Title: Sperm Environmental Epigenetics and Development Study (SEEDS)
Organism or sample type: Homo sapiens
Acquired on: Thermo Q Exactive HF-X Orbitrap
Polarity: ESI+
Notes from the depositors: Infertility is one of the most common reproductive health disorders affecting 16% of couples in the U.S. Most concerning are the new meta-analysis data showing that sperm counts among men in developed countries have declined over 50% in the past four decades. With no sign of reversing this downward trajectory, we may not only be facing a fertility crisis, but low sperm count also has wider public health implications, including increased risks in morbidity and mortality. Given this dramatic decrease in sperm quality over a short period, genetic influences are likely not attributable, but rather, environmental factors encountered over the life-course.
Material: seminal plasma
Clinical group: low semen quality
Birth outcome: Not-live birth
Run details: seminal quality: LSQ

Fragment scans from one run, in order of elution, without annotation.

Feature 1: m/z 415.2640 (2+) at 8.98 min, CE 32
462.3029	17
461.3018	69
443.2804	14
406.2563	16
397.7520	18
397.2568	30
388.7513	26
388.2485	51
379.7444	38
379.2439	100
370.7368	19
370.2371	42
365.7482	19
365.2457	24
361.2327	18
356.7450	22
356.2419	55
347.2357	38
338.2312	19
332.2175	17
315.1931	22
297.1867	34
293.1892	19
213.1274	16
95.0853	21
93.0703	14
84.0809	54
81.0700	41

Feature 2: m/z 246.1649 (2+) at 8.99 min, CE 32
246.1657	24
237.6615	27
237.1599	100
228.6569	3
228.1547	15
223.1620	3
217.9536	5
213.9602	4
199.9436	5
195.1321	7
188.1442	4
183.9125	12
180.6098	4
180.1074	24
175.1189	7
171.1020	6
149.1072	3
138.0785	4
133.0865	5
132.0790	4
114.1027	11
112.0870	7
99.0803	5
87.0792	4
71.0856	8
70.0652	10

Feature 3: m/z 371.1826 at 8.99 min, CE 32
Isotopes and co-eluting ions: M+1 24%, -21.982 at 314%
371.1828	100

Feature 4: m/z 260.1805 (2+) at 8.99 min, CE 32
337.2628	28
278.2130	41
260.1785	94
251.6772	26
251.1754	100
242.1695	17
238.6681	18
238.1684	37
237.1801	17
236.6820	17
231.9707	22
229.6641	13
229.1618	64
213.9597	54
203.9397	32
185.9261	33
183.9122	19
182.1216	11
175.1178	16
168.9251	27
161.1180	21
139.1113	42
121.1012	13
114.1025	82
95.0858	40
93.0700	19
84.0812	11
72.0805	12

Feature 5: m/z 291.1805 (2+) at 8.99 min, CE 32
429.3091	18
420.3341	16
419.3252	34
337.2580	27
336.2524	15
282.6759	29
282.1763	100
273.6732	21
273.1750	93
260.1812	29
259.1733	27
255.1744	18
251.1755	27
250.1688	23
249.6695	31
238.6702	15
238.1685	48
237.1729	21
236.1717	16
231.1234	15
229.1620	62
220.8837	18
218.8674	36
134.0450	50
114.1029	44
112.0866	15
95.0855	18
88.0392	33

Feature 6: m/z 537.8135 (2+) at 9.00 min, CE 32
829.4808	9
600.3359	8
537.8140	100
529.3003	9
520.2935	14
494.2906	60
493.2766	19
489.3020	7
481.2730	6
476.2870	31
472.7601	12
472.2643	10
463.7531	7
448.3093	8
445.2884	9
444.2856	50
434.2907	10
426.2757	7
359.2210	9
348.2153	5
338.2357	8
246.1443	8
229.1196	7
129.1026	16
110.0715	19
87.0556	9
86.0965	15
84.0810	20

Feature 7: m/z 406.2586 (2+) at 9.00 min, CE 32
461.3000	52
397.2575	42
389.1425	67
388.7468	18
388.2372	51
388.1454	52
379.7439	25
379.2463	65
374.2022	76
371.1334	33
370.2377	36
370.1363	25
363.1278	56
362.1236	33
361.2335	15
356.2411	29
347.7371	17
347.2383	30
345.1238	36
344.1165	18
334.1236	100
332.1105	17
299.2000	14
297.1856	30
99.0804	14
84.0808	57
81.0697	51
79.0545	15

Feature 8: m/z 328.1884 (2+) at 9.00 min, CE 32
647.9187	4
474.2960	16
446.3058	19
428.2952	6
319.1938	5
319.1379	11
310.6825	7
310.1801	10
305.1861	12
301.2163	10
301.1351	5
159.1174	6
156.0770	44
154.5575	4
137.0791	9
136.0759	100
110.0710	36
99.0799	5
98.9847	8
91.0552	5
84.0808	5
83.1083	4

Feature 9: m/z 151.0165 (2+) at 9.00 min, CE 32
136.9899	12
132.9583	6
122.9743	10
118.9792	31
118.9433	8
106.9435	3
104.9635	100
102.9479	18
93.0701	7
90.9480	15
89.9400	6
88.9685	45
88.9323	9
86.9532	28
84.9594	4
74.9529	10
72.9373	32
56.9425	10

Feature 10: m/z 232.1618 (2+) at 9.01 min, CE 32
428.2764	9
256.4487	6
223.6585	28
223.1562	100
219.0265	11
217.9554	10
214.1326	10
201.9236	8
201.0441	11
199.9424	8
186.1314	7
183.9123	18
174.1271	10
173.0491	10
172.1202	11
170.1060	6
166.1038	22
143.0704	21
131.0857	5
85.0267	6
84.9602	6
84.0806	19
74.5499	6
60.6725	4
57.6875	5

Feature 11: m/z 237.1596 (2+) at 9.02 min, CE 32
237.1622	100
228.1547	4
223.0640	13
222.1409	1
219.1379	3
209.1335	4
207.0688	3
201.1268	2
195.1167	12
183.1177	2
181.1014	13
180.1083	6
175.1157	2
173.1333	1
169.1006	3
167.0861	3
157.1019	2
155.0860	4
143.0848	1
141.0700	1
131.0862	1
114.1026	2
112.0876	2
107.0520	1
99.0811	1
73.0472	2
71.0858	1
70.0653	3

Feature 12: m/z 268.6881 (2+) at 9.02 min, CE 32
429.3091	5
401.3165	14
268.6877	44
260.1855	9
259.6827	44
256.9550	5
251.1818	14
245.6870	18
241.0550	5
237.1836	34
236.6803	100
228.1748	5
227.6724	10
223.1482	7
222.6844	7
209.1331	8
201.1635	22
195.1191	6
185.1325	5
183.1174	7
181.1019	7
171.1165	5
169.1030	7
167.0849	5
131.0871	6
129.0711	5
99.0809	8
84.0808	15

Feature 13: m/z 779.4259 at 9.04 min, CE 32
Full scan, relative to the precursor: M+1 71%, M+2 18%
409.1901	100
391.1794	26
373.1687	10
365.1649	3
355.1587	8
347.1532	22
329.1427	8

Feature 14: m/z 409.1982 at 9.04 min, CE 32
391.1793	100
373.1692	34
365.1658	11
355.1585	31
347.1531	81
337.1475	11
329.1426	32
311.1318	11
285.1147	4
229.0888	6
221.0874	5
209.0495	3
167.0388	3
165.0232	4

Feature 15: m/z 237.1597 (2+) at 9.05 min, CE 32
225.0796	7
223.0639	100
222.9754	8
222.1397	6
219.1394	15
209.1345	15
207.0698	27
207.0331	8
201.1275	10
195.1169	53
183.1162	7
181.1361	5
181.1012	54
180.1080	6
173.1332	6
169.1015	9
167.0867	12
159.1169	5
157.1010	7
155.0856	17
141.0704	5
131.0862	5
107.0521	8
91.0565	5
81.0700	6
73.0469	13
59.2730	6
59.2661	5

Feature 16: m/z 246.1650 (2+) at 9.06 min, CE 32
330.5789	5
246.1638	25
237.6617	26
237.1597	100
231.9694	6
228.1531	8
217.9548	26
213.9577	19
201.9247	6
200.1080	5
199.9441	23
195.1317	7
188.1446	5
185.9274	7
183.9126	58
181.9314	5
180.1078	22
175.1178	6
168.9219	4
167.9163	8
165.9015	9
132.0807	5
123.0427	6
114.1029	8
112.0871	6
99.0792	4
71.0854	9
70.0654	8

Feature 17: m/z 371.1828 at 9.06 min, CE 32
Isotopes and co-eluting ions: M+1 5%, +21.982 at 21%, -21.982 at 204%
371.1844	100
353.1201	1
196.9658	1
194.2351	1
159.0763	1
110.0719	1
84.0810	1
81.0697	1
79.0556	1

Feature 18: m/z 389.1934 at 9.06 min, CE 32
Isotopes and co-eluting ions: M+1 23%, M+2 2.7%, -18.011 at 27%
389.1937	100
371.1945	3

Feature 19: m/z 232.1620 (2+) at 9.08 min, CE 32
428.2787	11
224.1661	7
223.6585	25
223.1567	100
219.0298	8
217.9562	6
214.6566	4
214.1527	9
210.1709	4
203.9411	4
201.9242	5
201.0447	9
199.9444	4
183.9132	18
181.1286	5
174.1275	4
173.1131	3
173.0499	8
166.6060	4
166.1046	18
157.0997	3
143.0700	12
100.1114	4
99.0811	4
86.0968	6
85.0290	4
84.0808	17
55.0546	4

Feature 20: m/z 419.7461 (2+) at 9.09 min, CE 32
426.2772	16
419.7515	14
411.2443	25
410.7415	45
410.2557	13
408.2643	12
405.1548	17
402.2373	39
401.7369	78
401.2172	9
393.2332	37
392.7301	100
387.1470	18
384.2277	28
383.7252	71
383.1903	10
375.2211	9
374.7164	21
365.1789	10
342.6867	9
315.1992	11
297.1857	13
114.1037	18
110.0710	13
95.0858	37
93.0696	11
81.0700	13
67.0545	13

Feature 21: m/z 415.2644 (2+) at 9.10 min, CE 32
461.2986	47
406.2599	28
397.7530	19
397.2628	58
388.7504	41
388.2491	95
379.7459	34
379.2443	100
370.2368	42
366.2528	22
365.7454	16
365.2476	33
361.2432	22
357.2498	19
356.7377	15
356.2389	43
347.7351	19
347.2352	24
315.1947	20
297.1870	26
245.0684	43
227.0600	19
149.0966	19
95.0860	38
86.0968	16
84.0809	73
81.0700	36
72.0811	24

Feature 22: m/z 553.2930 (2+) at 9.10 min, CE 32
706.4014	14
578.3408	10
544.7976	13
544.3009	14
535.3078	33
509.3412	18
508.3215	10
491.3364	84
490.3218	25
477.3097	11
464.3237	15
463.3365	16
449.3228	100
448.3069	37
446.3301	14
445.3126	9
404.3198	16
353.2494	19
352.2524	10
337.1502	11
201.1252	11
156.0786	16
129.1031	22
110.0720	44
101.0712	11
86.0962	31
84.0806	35
84.0444	29

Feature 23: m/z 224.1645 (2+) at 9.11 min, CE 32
402.2968	4
335.2355	3
228.0231	5
227.0402	7
226.0437	57
224.1652	100
215.6609	13
215.1595	58
210.6673	6
210.1671	22
208.0327	4
202.1675	2
201.6633	3
201.1623	9
187.1279	8
180.1194	5
174.1199	4
167.6145	5
167.1122	28
159.1166	2
153.1148	7
149.9622	3
144.1093	7
95.0856	5
84.0809	16
71.0855	2
69.0701	3
55.0546	4

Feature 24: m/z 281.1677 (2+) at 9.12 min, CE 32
299.0619	100
283.0312	19
272.6651	22
272.1613	72
265.6315	9
265.1312	9
264.6212	31
263.6579	18
263.1583	64
250.1666	28
241.6631	20
241.1620	55
240.1553	9
232.1559	13
227.1636	20
223.1467	14
222.1180	11
208.8867	9
199.1129	9
183.1153	12
175.1192	10
169.1019	10
114.1024	25
95.0857	9
87.0793	10
83.0855	11
81.0706	10
70.0652	18

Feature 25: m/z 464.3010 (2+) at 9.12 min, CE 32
464.3018	100
455.7867	3
455.2908	2
454.7809	2
446.7760	2
446.2880	6
445.7789	1
437.7765	1
419.3012	4
418.2939	3
400.2838	2
348.2196	3
336.2532	1
335.2392	1
302.2164	1
234.1502	1
222.1498	3
221.1430	1
209.1393	1
156.0770	13
110.0716	10
99.0807	1
88.0393	2
87.0556	1
86.0965	2
84.0809	5
81.0701	2
72.0803	1

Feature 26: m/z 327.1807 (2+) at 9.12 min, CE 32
473.2830	8
472.2824	33
444.2862	4
426.2722	10
319.1385	24
318.6777	14
318.1750	30
317.2124	18
309.1700	9
304.1779	8
302.1166	7
301.1297	13
300.2037	5
299.1998	30
295.1721	4
281.1887	5
185.0966	5
165.0536	4
156.0769	70
147.0443	12
137.0789	5
136.0759	100
123.0432	9
119.0494	20
110.0715	48
107.0495	4
98.9840	6
91.0548	10

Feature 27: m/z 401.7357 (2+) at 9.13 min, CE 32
470.2638	57
427.2802	25
426.2756	100
408.2693	25
401.7324	39
393.2340	27
392.7309	56
384.2272	30
383.7255	43
374.7202	18
365.1774	11
361.7289	12
352.7248	15
315.1985	26
314.1935	11
297.1861	56
279.1782	14
213.1280	20
202.1364	15
201.1298	12
188.1188	15
110.0723	42
95.0859	29
95.0608	19
93.0703	15
86.0969	16
81.0701	25
67.0544	13

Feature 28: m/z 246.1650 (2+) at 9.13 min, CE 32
246.1660	31
237.6619	25
237.1600	100
231.9695	7
228.1557	15
217.9550	19
215.1651	5
213.9591	14
203.9390	5
201.9235	8
199.9440	17
195.1306	7
187.1156	9
185.9279	6
183.9126	47
180.1075	21
175.1171	4
171.1014	5
168.9267	3
167.9181	4
165.9023	3
133.0869	4
114.1031	10
112.0872	6
99.0807	5
87.0792	3
71.0855	5
70.0651	6

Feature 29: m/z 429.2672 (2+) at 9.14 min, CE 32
463.3260	30
446.3185	12
445.3168	44
420.7699	34
420.2689	100
411.7629	27
411.2611	69
402.7555	15
402.2505	31
398.2701	12
389.7649	11
389.2629	22
386.2654	17
380.2601	18
371.2570	14
333.2173	13
315.1965	28
297.1857	22
236.1531	11
223.1606	19
222.1550	16
213.1306	11
114.1028	79
84.0808	13
81.0701	19
72.0813	12
70.0652	14
69.0703	12

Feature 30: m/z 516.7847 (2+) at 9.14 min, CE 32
805.4493	11
804.4517	34
690.4086	10
619.3737	6
507.2902	12
506.2875	36
499.2856	9
498.2836	28
471.2940	6
470.2887	29
460.2834	17
452.2806	13
388.2104	15
342.2109	7
340.1903	9
229.1186	19
202.1265	6
201.1238	100
183.1136	9
166.0727	17
156.1031	6
156.0768	10
141.1022	7
111.0809	8
110.0716	16
93.0703	13
88.0397	12
86.0966	29

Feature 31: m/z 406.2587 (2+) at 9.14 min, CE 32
479.3156	17
461.3021	51
397.2548	39
389.1597	16
388.7526	33
388.2490	100
388.1445	17
387.7531	16
379.7469	21
379.2424	88
374.2018	74
370.7385	15
370.2386	40
366.2528	17
365.2447	37
361.2398	15
356.2440	50
347.7379	21
347.2366	38
345.1349	19
315.1935	16
297.1858	27
279.1753	19
99.0807	24
95.0855	33
84.0809	74
81.0700	40
69.0698	21

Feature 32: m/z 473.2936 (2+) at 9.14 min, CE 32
464.7888	21
464.2900	46
463.8020	39
455.7800	17
455.2837	36
454.7843	14
446.7756	12
446.2769	21
437.7697	10
429.2869	100
428.7604	9
428.2771	9
419.7490	8
411.2719	38
358.2076	17
329.2057	9
201.1243	12
130.0866	9
130.0496	12
110.0717	18
88.0393	24
87.0556	19
86.0964	20
84.0809	38
84.0442	12
81.0700	15
70.0284	8
69.0697	8

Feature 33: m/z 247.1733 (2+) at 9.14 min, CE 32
262.2174	3
247.1722	22
239.1707	4
238.6693	30
238.1678	100
229.6624	8
229.1625	22
224.6720	10
224.1704	34
216.1726	6
215.6634	6
215.1651	15
208.1512	5
181.1152	8
175.1171	5
167.1179	16
159.1198	4
145.1237	4
132.0791	4
114.1028	10
112.0870	6
99.0805	3
71.0857	4
70.0652	8
55.0546	4

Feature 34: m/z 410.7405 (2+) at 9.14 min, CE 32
445.3174	16
426.2718	19
410.7383	21
408.2626	9
402.2366	35
401.7354	73
393.2133	48
392.7315	100
392.2520	12
392.1848	8
384.2279	37
383.7256	89
378.2618	9
375.1896	21
374.7175	31
357.1727	13
349.1689	34
348.1514	11
315.1937	14
297.1823	19
280.1570	13
114.1017	15
110.0718	21
95.0857	36
95.0600	9
93.0690	13
81.0691	15
67.0543	11

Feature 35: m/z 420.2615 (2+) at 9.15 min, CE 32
628.3698	6
411.7489	9
411.2427	21
410.7412	38
408.2610	7
402.7404	14
402.2375	38
401.7361	71
393.7359	16
393.2316	53
392.7304	100
390.2527	6
384.7319	13
384.2264	37
383.7251	77
375.2219	15
374.7189	27
361.7303	6
342.6848	10
315.1963	7
297.1841	9
114.1027	6
95.0857	35
95.0615	7
93.0701	10
81.0700	9
69.0699	6
67.0544	11

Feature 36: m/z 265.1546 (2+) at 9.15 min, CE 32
391.1788	18
373.1689	34
274.1427	33
273.6267	36
256.1516	27
255.6177	16
251.0855	17
251.0048	14
250.6253	24
247.1684	31
243.1205	15
242.6188	13
242.1131	38
241.6170	47
233.1110	13
232.9967	17
220.9967	26
219.6240	14
215.1100	72
206.1055	34
202.9862	16
192.1073	15
156.0778	60
110.0716	100
95.0600	15
83.0852	31
81.0698	23
55.0545	27

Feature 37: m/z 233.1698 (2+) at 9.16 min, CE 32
224.6660	22
224.1646	100
220.9975	7
219.0233	47
215.6624	9
215.1591	54
215.1098	7
210.6685	8
210.1671	32
205.0130	23
201.1611	7
201.0462	91
191.0607	8
189.0185	13
188.1738	6
187.1127	6
187.0014	8
173.0487	66
171.0065	9
167.1133	13
155.0382	25
153.1141	8
121.1024	6
100.9910	7
99.0808	10
84.9598	13
84.0807	14
55.0545	8

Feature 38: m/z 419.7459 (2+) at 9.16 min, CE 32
628.3718	5
419.7476	5
411.2447	18
410.7410	37
408.2642	7
405.1601	5
402.2372	35
401.7358	84
393.2325	39
392.7301	100
390.2521	5
384.2270	29
383.7249	73
375.2184	12
374.7188	27
352.7244	5
342.6877	5
333.6816	5
315.1961	6
297.1850	6
114.1027	5
110.0709	8
95.0855	33
95.0605	7
93.0703	7
81.0700	9
69.0702	6
67.0545	11

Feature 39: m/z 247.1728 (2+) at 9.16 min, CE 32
458.2991	3
262.2175	3
247.1726	18
238.6693	25
238.1677	100
229.6643	7
229.1626	21
224.6709	8
224.1704	33
216.1724	6
215.6642	5
215.1649	14
208.1514	7
181.1153	7
175.1193	3
167.1181	14
159.1188	3
132.0790	4
114.1029	10
112.0867	4
71.0855	3
70.0653	7
55.0545	4

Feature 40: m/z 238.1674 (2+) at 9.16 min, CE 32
458.2980	5
415.2959	5
388.2849	7
262.2180	5
238.1684	100
229.6630	15
229.1624	45
224.6713	14
224.1701	64
224.0661	15
216.1725	9
215.6643	10
215.1651	27
208.1508	9
207.1664	4
202.1765	5
181.1158	10
175.1167	7
167.1177	28
159.1191	6
145.1226	7
132.0785	7
114.1028	16
112.0869	9
99.0812	5
71.0855	7
70.0654	13
55.0545	8

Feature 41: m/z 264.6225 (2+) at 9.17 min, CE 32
429.2126	4
391.1735	4
373.1678	6
274.1351	6
273.6307	9
264.6227	100
256.1519	3
255.6172	5
251.0108	3
250.6260	5
246.1577	8
243.1171	3
242.1146	7
241.6190	9
232.9974	3
232.6149	3
227.4486	2
220.9948	5
215.1087	10
206.1051	4
202.9864	3
186.1366	3
156.0761	9
110.0713	18
107.0847	2
83.0853	6
81.0695	4
55.0545	4

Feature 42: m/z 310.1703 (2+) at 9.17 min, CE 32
317.2097	5
299.2002	5
251.1286	13
156.0769	14
149.0963	8
144.1026	4
131.0858	3
121.1014	14
110.0713	8
93.0697	6
86.0966	6
85.0285	100
79.0546	4
60.0811	5

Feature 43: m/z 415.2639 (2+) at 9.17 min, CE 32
461.3015	32
406.2571	25
397.7462	19
397.2552	43
388.7470	55
388.2479	100
379.7451	34
379.2449	95
374.2493	18
370.7379	22
370.2376	73
369.1300	38
366.2559	21
365.2472	54
356.7409	44
356.2375	61
347.2352	48
338.7310	25
338.2274	32
315.1953	20
297.1855	23
279.1785	18
99.0811	36
95.0854	48
86.0962	47
84.0810	85
81.0698	70
67.0546	22

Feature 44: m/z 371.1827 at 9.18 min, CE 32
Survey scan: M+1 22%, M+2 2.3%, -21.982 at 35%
371.4019	1
371.1828	100

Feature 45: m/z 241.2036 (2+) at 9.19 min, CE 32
464.3753	4
343.2686	14
342.2639	92
241.2056	100
229.0039	4
227.9406	3
227.0248	3
223.1512	4
201.9245	3
197.1351	3
183.9120	9
181.1030	3
143.0863	4
140.1435	11
124.1210	3
123.1170	45
95.0855	5
84.0810	9
81.0700	21
67.0545	5
58.0654	97

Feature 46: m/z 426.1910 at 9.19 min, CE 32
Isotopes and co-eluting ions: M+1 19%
412.1756	95
398.1868	3
394.1653	100
368.1868	5
366.1702	4
350.1729	5
329.1357	8
319.1544	10
311.1301	6
301.1429	18
283.1345	7
271.0960	17
253.0855	18
235.0745	7
206.0706	5
188.0598	4
172.0646	3
140.0021	10
121.9915	3

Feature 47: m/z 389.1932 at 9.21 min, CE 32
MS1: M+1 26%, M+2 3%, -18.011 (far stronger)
389.1935	100
371.1817	4
301.1430	1
84.0810	1

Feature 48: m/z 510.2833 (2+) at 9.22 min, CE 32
510.2861	100
501.7788	33
501.2788	66
492.7734	10
492.2732	24
483.7672	3
483.2669	7
478.7753	9
478.2753	17
474.2593	3
470.2730	4
469.7722	8
469.2697	18
460.7601	5
460.2660	10
451.2408	3
389.1438	3
371.1303	3
165.0539	9
156.0766	8
147.0443	8
140.0688	3
123.0442	13
119.0493	8
110.0714	24
107.0493	15
84.0807	3
81.0699	3

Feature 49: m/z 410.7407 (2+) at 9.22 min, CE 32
426.2745	4
393.1947	100
392.1538	6
375.1845	44
374.1487	5
367.1655	10
366.1408	6
357.1741	49
349.1688	68
348.1367	5
339.1614	8
331.1582	31
313.1472	6
229.0759	3

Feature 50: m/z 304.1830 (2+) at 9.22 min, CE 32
464.3180	10
463.3127	40
295.6809	12
295.1786	15
287.1666	17
286.1746	14
286.1107	10
281.1829	22
272.1762	16
271.6705	32
271.1677	72
269.1563	18
265.1684	28
262.1664	14
259.6725	10
259.1666	41
258.1125	100
227.1604	22
220.8832	22
218.8687	30
215.1593	21
206.1547	27
202.8747	15
200.1548	21
164.0713	10
127.0398	17
97.0283	20
85.0287	19

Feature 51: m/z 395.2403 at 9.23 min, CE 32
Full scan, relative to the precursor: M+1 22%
395.2404	100
377.2296	16
